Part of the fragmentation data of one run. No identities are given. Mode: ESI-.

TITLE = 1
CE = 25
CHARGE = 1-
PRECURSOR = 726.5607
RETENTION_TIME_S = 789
78.918 : 4
79.059 : 5
301.210 : 9
696.511 : 13
711.537 : 100
726.558 : 52

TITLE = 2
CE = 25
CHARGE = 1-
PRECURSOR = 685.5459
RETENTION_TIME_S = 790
86.931 : 18
91.924 : 18
110.949 : 23
266.120 : 17
273.697 : 19
301.197 : 35
301.239 : 98
573.032 : 21
639.613 : 100

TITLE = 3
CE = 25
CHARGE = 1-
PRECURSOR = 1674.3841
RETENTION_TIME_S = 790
88.964 : 5
97.805 : 5
147.762 : 5
148.130 : 6
168.043 : 6
268.046 : 6
298.101 : 6
301.218 : 17
317.465 : 5
538.547 : 5
799.671 : 100
800.675 : 98
925.544 : 6

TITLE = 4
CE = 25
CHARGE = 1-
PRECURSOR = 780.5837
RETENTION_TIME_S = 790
112.985 : 17
115.920 : 100
156.987 : 9
158.975 : 64
221.122 : 10
235.105 : 9
301.210 : 22
301.245 : 15
303.230 : 13
446.977 : 10
616.362 : 8
645.988 : 10

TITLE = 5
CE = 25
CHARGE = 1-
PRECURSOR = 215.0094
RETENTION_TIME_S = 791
214.960 : 1
215.009 : 100
215.127 : 1

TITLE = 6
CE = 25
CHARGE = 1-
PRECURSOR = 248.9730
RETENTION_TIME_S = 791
112.984 : 4
248.973 : 100

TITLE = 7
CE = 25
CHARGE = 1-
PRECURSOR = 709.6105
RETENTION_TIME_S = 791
110.948 : 52
153.809 : 55
176.988 : 53
198.893 : 53
274.736 : 53
301.212 : 100
632.221 : 66

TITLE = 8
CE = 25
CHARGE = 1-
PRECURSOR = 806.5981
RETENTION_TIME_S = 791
100.932 : 8
115.920 : 100
158.975 : 71

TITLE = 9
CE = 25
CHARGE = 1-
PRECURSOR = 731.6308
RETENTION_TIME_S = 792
83.024 : 19
84.008 : 100
301.212 : 11
390.374 : 6
646.614 : 47

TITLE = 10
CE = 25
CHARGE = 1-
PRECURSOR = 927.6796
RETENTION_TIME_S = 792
112.985 : 100
799.670 : 22

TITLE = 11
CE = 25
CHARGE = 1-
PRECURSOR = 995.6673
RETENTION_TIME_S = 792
112.985 : 100
180.972 : 11
799.670 : 22

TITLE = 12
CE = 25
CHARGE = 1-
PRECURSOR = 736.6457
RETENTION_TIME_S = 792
87.008 : 9
88.003 : 6
89.023 : 100
301.216 : 5

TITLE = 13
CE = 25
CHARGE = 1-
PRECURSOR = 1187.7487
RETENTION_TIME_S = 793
78.958 : 26
96.968 : 5
152.995 : 100
230.091 : 5
279.233 : 51
280.236 : 7
281.247 : 14
415.224 : 17
433.237 : 35
434.240 : 6
435.246 : 6
695.462 : 7
697.484 : 15
1187.749 : 60

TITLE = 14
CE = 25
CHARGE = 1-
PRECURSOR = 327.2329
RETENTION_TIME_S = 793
283.242 : 56
289.192 : 13
301.202 : 26
301.242 : 26
327.230 : 100

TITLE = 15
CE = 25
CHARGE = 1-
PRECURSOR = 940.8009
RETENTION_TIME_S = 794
112.985 : 5
220.146 : 7
221.154 : 62
236.105 : 98
293.176 : 100
301.215 : 8

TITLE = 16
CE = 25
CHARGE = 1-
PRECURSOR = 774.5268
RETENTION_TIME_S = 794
126.904 : 100
127.039 : 5
301.223 : 6
311.294 : 5

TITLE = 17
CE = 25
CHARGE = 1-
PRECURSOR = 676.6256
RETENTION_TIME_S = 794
104.956 : 30
223.254 : 30
301.212 : 100
393.727 : 32

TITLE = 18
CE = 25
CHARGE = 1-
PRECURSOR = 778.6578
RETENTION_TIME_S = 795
103.039 : 75
129.018 : 26
131.034 : 100
131.070 : 25
155.903 : 11
255.233 : 77
259.039 : 11
301.223 : 34
718.546 : 24

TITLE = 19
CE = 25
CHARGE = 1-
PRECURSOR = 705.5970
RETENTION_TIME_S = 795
79.291 : 92
91.301 : 89
265.177 : 100
427.493 : 80
534.012 : 96

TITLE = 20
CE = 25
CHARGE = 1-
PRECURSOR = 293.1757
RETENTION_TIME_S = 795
193.159 : 19
220.146 : 15
221.154 : 72
236.105 : 100
249.186 : 12
293.178 : 59

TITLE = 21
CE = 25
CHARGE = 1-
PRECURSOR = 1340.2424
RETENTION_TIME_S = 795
301.238 : 10
390.374 : 7
646.615 : 100
647.619 : 87
693.622 : 4

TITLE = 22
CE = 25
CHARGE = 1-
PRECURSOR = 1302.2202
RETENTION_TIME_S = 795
108.994 : 1
301.207 : 2
364.365 : 1
365.344 : 1
610.589 : 2
654.603 : 1
671.622 : 1
672.612 : 9
953.898 : 1
1036.233 : 1
1284.214 : 2
1302.222 : 100

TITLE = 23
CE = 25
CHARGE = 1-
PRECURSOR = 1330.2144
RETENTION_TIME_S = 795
77.513 : 100
89.484 : 85
107.862 : 79
110.946 : 80
142.611 : 80
186.279 : 82
483.691 : 96

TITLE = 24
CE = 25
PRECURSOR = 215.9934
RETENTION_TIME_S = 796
144.008 : 2
215.993 : 100

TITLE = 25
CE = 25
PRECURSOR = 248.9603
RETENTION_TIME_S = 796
112.985 : 100

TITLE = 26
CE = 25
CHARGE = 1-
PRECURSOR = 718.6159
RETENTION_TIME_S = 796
155.838 : 5
231.287 : 6
242.946 : 6
672.611 : 100
713.767 : 6

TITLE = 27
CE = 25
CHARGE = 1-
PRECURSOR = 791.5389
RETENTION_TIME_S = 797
99.044 : 10
103.919 : 10
115.920 : 10
143.034 : 8
143.071 : 11
283.265 : 19
301.218 : 20
327.233 : 19
328.235 : 18
507.304 : 18
703.520 : 10
745.532 : 41
773.493 : 12
791.535 : 100

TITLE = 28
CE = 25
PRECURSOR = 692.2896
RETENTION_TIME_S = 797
263.239 : 4
390.375 : 13
616.606 : 5
646.615 : 100

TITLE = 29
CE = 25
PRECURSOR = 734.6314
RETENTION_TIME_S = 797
87.008 : 15
112.985 : 100

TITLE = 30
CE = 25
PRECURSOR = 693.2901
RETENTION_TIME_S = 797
390.375 : 6
391.379 : 9
617.605 : 6
646.614 : 6
647.619 : 100

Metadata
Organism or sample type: Mus musculus
Mass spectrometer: Thermo Q Exactive Plus Orbitrap
Genotype: wild type
Material: liver
Method: negative mode, reversed phase C18
Treatment: 24 h fasting, no NAC
Project: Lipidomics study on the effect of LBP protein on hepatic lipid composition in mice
